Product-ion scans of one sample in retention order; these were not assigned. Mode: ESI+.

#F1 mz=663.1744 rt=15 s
321.1168 2
322.9710 5
351.0685 100
352.0732 16
353.0733 11
381.0827 2
622.0292 7

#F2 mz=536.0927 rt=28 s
127.0387 4
138.0646 3
153.0181 100
154.0217 9
171.0307 4
185.0164 2
195.0870 50
196.0920 2
231.0161 5
249.0275 3
267.0383 3
364.0546 18
383.0282 5
387.0598 3
401.0406 21
402.0444 4
405.0692 7
419.0477 9
423.0818 4
437.0621 4

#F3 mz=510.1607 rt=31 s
103.0563 2
120.0811 98
121.0855 13
131.0515 6
149.0612 9
153.0179 12
166.0859 100
167.0893 11

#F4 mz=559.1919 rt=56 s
146.0602 9
159.0927 4
188.0706 100
189.0739 12
205.0970 29
206.1007 4

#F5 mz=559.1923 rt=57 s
146.0602 9
159.0919 3
163.0387 2
188.0707 100
189.0739 12
205.0967 28
206.1007 4

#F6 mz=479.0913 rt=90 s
139.0387 100
140.0439 11
163.0387 7
181.0468 3
206.9968 4
225.0047 5
239.0206 3
243.0170 16
257.0276 4
261.0282 13
271.0128 3
273.0281 5
289.0732 6
326.0554 3
335.0600 5
337.0246 7
345.0246 5
349.0152 4
363.0369 22
364.0458 7
381.0482 18
393.0478 6

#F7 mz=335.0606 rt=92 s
91.0552 2
119.0485 18
139.0388 27
147.0441 100
165.0549 4
206.9999 2
243.0147 3
261.0309 3

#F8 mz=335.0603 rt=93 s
119.0483 25
139.0404 21
147.0441 100
165.0560 3
261.0299 3

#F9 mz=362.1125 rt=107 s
85.0278 3
103.0548 13
131.0493 100
132.0524 7
139.0406 3
153.0197 3
163.0752 19
164.0737 4
202.0562 5
237.0262 9

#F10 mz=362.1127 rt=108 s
98.9758 5
103.0541 13
131.0498 100
132.0532 15
153.0202 5
163.0749 20
219.0207 5
237.0278 11

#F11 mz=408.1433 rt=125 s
127.0332 3
138.0670 4
144.0381 8
149.0821 3
153.0421 7
166.0453 11
175.0497 8
194.0796 7
195.0575 4
195.0879 12
204.0626 17
210.0770 8
217.0695 65
223.0697 6
232.0724 74
235.0804 17
241.0772 100
242.0777 4
269.0577 5
273.0513 6
287.0658 8
320.1073 34

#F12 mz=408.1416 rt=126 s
144.0371 11
149.0829 5
153.0422 9
166.0457 15
175.0499 11
194.0800 9
195.0594 5
195.0874 13
201.0731 5
204.0614 20
210.0761 9
217.0697 74
223.0669 11
232.0723 87
233.0736 5
235.0799 20
241.0767 100
242.0797 5
269.0558 6
273.0498 7
287.0666 11
320.1061 34

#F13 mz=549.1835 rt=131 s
138.0668 3
163.0391 25
164.0426 2
195.0878 100
196.0904 11

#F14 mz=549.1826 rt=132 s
138.0671 3
163.0390 25
164.0429 3
195.0879 100
196.0902 10

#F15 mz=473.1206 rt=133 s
84.9608 31
102.9708 9
131.0049 3
163.0401 41
164.0429 8
195.0869 7
255.0164 4
273.0313 7
279.0398 13
287.0638 4
296.0408 3
297.0509 61
298.0497 5
315.0618 100
316.0627 11
320.1049 3
393.0507 4
405.0673 4
411.0584 7
429.0725 4

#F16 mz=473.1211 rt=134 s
84.9604 23
102.9687 10
135.0455 4
163.0388 31
195.0890 13
232.0636 4
279.0391 10
280.0445 3
297.0499 53
298.0516 5
315.0617 100
316.0631 6
317.0593 3
411.0585 4
429.0708 7

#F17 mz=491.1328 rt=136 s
138.0683 10
142.9995 8
163.0382 47
164.0438 9
195.0873 100
196.0895 14
231.0190 7
251.0225 10
253.0114 7
255.0167 11
267.0388 7
269.0357 48
270.0389 10
273.0293 23
274.0310 8
287.0666 10
313.0203 12
315.0630 10
357.0671 7
411.0526 7
425.0884 7
443.1078 13

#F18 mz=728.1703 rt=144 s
145.0262 3
163.0390 52
164.0433 6
185.0197 2
197.0441 4
215.0533 5
355.1018 7
359.0732 6
373.1821 2
377.0845 100
378.0900 10
429.0692 3
585.1155 2

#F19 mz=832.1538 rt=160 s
195.0876 29
196.0945 4
211.1304 100
212.1335 9
644.0117 12
645.0172 3

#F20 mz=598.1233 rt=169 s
127.0404 58
139.0389 41
163.0366 25
217.0503 15
245.0484 14
247.0591 29
257.0445 47
271.0622 16
275.0521 31
279.0238 17
287.0537 38
289.0759 21
291.0858 18
311.0527 51
313.0703 20
409.0898 37
431.0768 43
449.0849 100
450.0859 14
465.0436 27
483.0572 16
484.0648 16

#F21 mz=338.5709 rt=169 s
119.0497 24
123.0454 8
147.0448 100
148.0467 16
229.0536 5

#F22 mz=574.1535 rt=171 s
123.0441 5
127.0393 25
135.0428 5
139.0389 73
140.0410 5
153.0181 11
163.0390 17
165.0545 100
166.0568 11
177.0542 22
205.0502 6
217.0486 5
271.0601 8
275.0559 7
287.0531 7
289.0703 6
291.0869 7
315.0865 12
333.0959 25
334.1003 5
409.0906 9
485.1055 8

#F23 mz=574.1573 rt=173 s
123.0451 3
127.0393 11
135.0452 3
139.0387 64
140.0411 3
151.0393 3
153.0168 8
163.0388 13
165.0549 100
166.0566 9
177.0539 15
181.0514 3
217.0482 2
259.0590 2
271.0604 4
287.0560 3
315.0861 12
316.0898 3
333.0987 21
334.0999 5
409.0935 2
485.1117 8

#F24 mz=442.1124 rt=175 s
122.0604 4
123.0442 23
138.0540 27
139.0350 4
147.0464 6
150.0568 17
153.0212 16
165.0564 6
185.0429 8
202.0600 7
203.0528 5
272.0942 6
290.1027 5
439.1570 100
440.1116 4
440.1594 35

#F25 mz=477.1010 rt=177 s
151.0402 10
153.0187 45
154.0184 7
162.0286 6
259.0563 8
477.1006 100

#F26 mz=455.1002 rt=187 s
123.0452 8
139.0389 100
140.0410 9
151.0407 6
163.0369 5
179.0342 6
205.0500 6
215.0217 7
215.0725 7
216.0750 6
221.0436 8
227.0228 9
233.0453 7
243.0667 9
244.0691 10
245.0742 6
271.0612 5
272.0606 7
321.0606 6
333.0568 5
347.0449 10
365.0551 11

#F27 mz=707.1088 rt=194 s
139.0390 100
140.0434 10
151.0394 10
153.0183 11
163.0388 11
179.0700 6
205.0507 12
289.0709 56
290.0711 13
327.0183 8
345.0266 14
363.0380 21
377.0191 10
381.0485 10
389.0222 8
497.0406 10
515.0502 18
516.0549 6
533.0680 7
547.0379 6
685.0693 16
686.0704 6

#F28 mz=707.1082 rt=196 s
139.0387 100
140.0443 5
151.0379 6
153.0181 15
163.0390 14
205.0510 11
289.0708 67
290.0733 17
345.0244 14
347.0090 5
363.0367 28
365.0204 6
377.0233 11
381.0484 11
383.0254 5
407.0296 5
497.0404 8
515.0549 17
533.0579 5
547.0397 6
685.0722 20
686.0814 7

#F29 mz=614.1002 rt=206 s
107.0491 11
139.0381 100
149.0570 14
151.0403 8
153.0175 5
163.0399 3
165.0570 4
181.0564 4
191.0672 4
195.0849 7
207.1003 3
233.0827 6
245.0439 3
255.0143 3
275.0923 54
276.0962 11
277.0969 4
289.0712 17
337.1051 4
345.0262 6
363.0383 7

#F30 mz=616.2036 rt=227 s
123.0451 5
139.0392 66
140.0412 8
153.0181 24
163.0397 6
165.0552 100
166.0557 12
177.0559 22
193.0514 5
193.0862 4
195.0865 6
315.0871 19
319.0798 5
331.9545 4
333.0942 29
334.1030 7
393.9711 5
399.1441 5
477.9930 7
485.1135 8
540.0029 17
558.0150 10

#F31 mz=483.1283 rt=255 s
123.0431 3
139.0387 100
140.0417 7
145.0295 7
146.0317 3
147.0417 6
151.0395 3
153.0175 7
163.0405 11
165.0201 2
177.0546 20
205.0487 5
289.0701 11

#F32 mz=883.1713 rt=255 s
123.0451 7
139.0399 20
153.0175 100
154.0220 11
163.0399 11
231.0654 34
255.0660 36
256.0684 6
267.0644 10
271.0602 10
273.0756 19
275.0550 7
279.0658 12
287.0572 13
299.0557 7
313.0697 7
331.0468 24
393.1006 19
405.0952 18
417.1003 7
425.0873 14
543.1292 8

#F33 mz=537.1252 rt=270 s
119.0509 8
123.0428 6
131.0505 5
147.0444 100
148.0482 13
153.0160 11
193.0861 7
201.0103 5
219.0190 8
227.0250 5
237.0278 16
237.1126 5
245.0356 5
255.0642 5
257.0307 5
285.0706 8
329.0546 6
345.1341 5
347.0668 11
365.0742 27
491.1011 23
509.1125 8

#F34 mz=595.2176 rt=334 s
139.0388 100
151.0402 27
153.0200 16
163.0401 14
175.0358 5
275.1590 12
289.0733 40
289.1565 6
290.0664 5
291.0441 13
301.0719 8
319.0815 25

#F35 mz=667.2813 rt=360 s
105.0332 5
129.0514 3
185.1306 3
279.0335 3
319.0349 3
319.0995 3
389.3232 2
420.3392 3
538.7626 3
540.0079 5
558.0178 3
622.0301 100
623.0320 22
624.0314 4
639.1659 3

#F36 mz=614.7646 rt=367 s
105.0341 30
137.1313 8
183.1192 14
185.1290 7
189.0087 8
197.1278 7
211.1479 8
251.1767 9
261.0297 8
279.0395 16
301.0222 17
319.0336 20
335.0280 21
337.0441 7
353.0366 8
377.0418 12
383.0479 8
389.3211 9
511.3603 9
527.0929 100
528.0955 17
545.1011 12

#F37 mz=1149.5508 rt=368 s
105.0340 37
133.0503 17
141.0194 39
159.0290 28
163.0602 77
177.0397 23
201.1287 25
211.1490 33
295.1028 16
339.0887 25
389.3216 15
401.3204 37
407.3300 37
419.3308 82
420.3341 26
437.3403 38
479.3528 22
511.3576 100
512.3622 35
529.3679 85
530.3707 24
601.3890 25

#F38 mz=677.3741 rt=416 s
515.3223 13
677.3721 100

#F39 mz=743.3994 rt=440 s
97.1008 3
125.0963 10
171.1009 7
184.0749 4
189.1127 13
190.1163 2
227.1258 4
239.2364 5
245.1418 2
313.2719 5
483.2806 2
483.3679 100
484.3714 30
485.3734 5

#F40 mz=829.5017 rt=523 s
184.0756 18
313.2778 7
519.2886 9
551.2827 8
645.5767 4
646.5844 4
829.5080 100

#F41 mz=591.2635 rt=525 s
473.2391 1
477.3919 3
487.2521 3
488.2533 1
493.3835 1
504.2526 1
514.2206 1
531.2415 8
532.2438 8
533.2509 3
589.2448 3
591.2597 100

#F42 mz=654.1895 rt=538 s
195.0854 9
494.1596 13
495.1559 8
496.1547 6
522.1500 6
594.0903 8
594.1687 100
595.1705 48
596.1675 58
597.1666 19
654.1970 5

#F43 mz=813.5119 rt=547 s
146.9820 2
159.1161 1
184.0739 12
185.0743 1
261.2171 1
335.2577 2
336.2636 1
519.2928 7
520.2963 2
535.2898 5
536.2923 2
605.5446 1
612.4706 1
627.5289 1
629.4797 1
631.5535 1
651.4599 1
752.5302 1
753.4647 1
810.6026 2
811.6078 1
813.5119 100

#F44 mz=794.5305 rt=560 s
125.0008 2
146.9790 3
184.0738 100
185.0772 7
186.0759 2
606.5552 6
611.4681 14
612.4601 5
612.5620 3
735.4549 11
736.4626 6
736.5706 3
780.5517 9
791.6342 2
794.5352 14

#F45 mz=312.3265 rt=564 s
88.0761 17
312.3263 100

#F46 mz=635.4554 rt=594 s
145.0296 16
177.0548 100
178.0570 11
617.4548 4
633.4254 4

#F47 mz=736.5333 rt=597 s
184.0730 1
320.2563 1
482.3090 1
556.4722 1
736.5344 100

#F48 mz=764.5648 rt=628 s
184.0731 9
185.0776 1
762.5984 1
764.5656 100

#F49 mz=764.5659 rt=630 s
95.0857 1
184.0740 28
185.0765 2
261.2235 2
327.2878 2
335.2578 2
762.6076 2
764.5662 100

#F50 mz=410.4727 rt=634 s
410.4724 100

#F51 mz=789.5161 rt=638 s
119.0843 1
135.1192 1
184.0734 32
185.0793 2
186.0796 1
313.2737 1
335.2552 1
337.2708 1
339.2902 1
483.2989 2
489.2841 1
505.2783 1
511.2895 8
512.2914 2
533.2729 12
534.2777 2
599.5027 1
613.4824 4
614.4841 2
655.4941 1
787.5338 5
789.5129 100

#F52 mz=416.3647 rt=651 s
122.0743 3
123.0815 3
149.0959 2
150.0681 20
151.0753 100
152.0794 13
163.0755 2
164.0842 2
177.0905 7
191.1064 16
192.1117 3
205.1200 3
416.3655 21

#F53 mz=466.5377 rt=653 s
465.2286 4
466.5349 100

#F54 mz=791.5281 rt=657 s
184.0733 7
185.0780 1
190.8955 1
284.8256 1
314.2769 1
491.2958 1
511.2882 5
512.3002 1
513.2917 1
535.2896 9
536.2902 3
537.2941 2
577.5101 1
615.4948 3
616.5016 1
789.6260 1
791.5290 100

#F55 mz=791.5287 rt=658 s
184.0727 11
190.9012 2
313.2705 1
314.2791 1
337.2697 1
359.2602 1
483.2878 1
507.2884 1
511.2891 7
512.2961 2
535.2899 9
536.2975 3
615.5032 4
616.5010 1
657.5068 1
788.6129 1
791.5284 100

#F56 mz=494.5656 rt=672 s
336.7985 11
426.7926 6
494.5662 100

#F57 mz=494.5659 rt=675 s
318.7948 4
336.8138 4
354.8121 4
381.7951 5
494.5661 100

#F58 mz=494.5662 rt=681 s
336.8026 6
426.7977 6
494.5690 100

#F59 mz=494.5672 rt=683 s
381.7998 4
494.5666 100

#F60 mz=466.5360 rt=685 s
466.5367 100

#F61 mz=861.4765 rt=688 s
583.2531 5
584.2670 2
605.2374 6
606.2301 2
861.4774 100

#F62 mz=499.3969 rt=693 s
496.5750 9
499.3985 100

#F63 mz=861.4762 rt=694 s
583.2565 8
584.2436 2
605.2423 4
606.2425 2
861.4767 100

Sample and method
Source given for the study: food metagenome
MS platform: maXis
Study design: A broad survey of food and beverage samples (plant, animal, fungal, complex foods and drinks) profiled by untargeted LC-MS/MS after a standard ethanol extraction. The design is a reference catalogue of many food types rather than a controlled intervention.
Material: Tea_leaf_unsweetened
Extract: ethanol-water (19:1)
Method: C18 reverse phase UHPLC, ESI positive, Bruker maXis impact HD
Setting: solid material, frozen
Food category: food_source_plant
Title: GFOP - Food - Beverage - Data set 1
Keywords: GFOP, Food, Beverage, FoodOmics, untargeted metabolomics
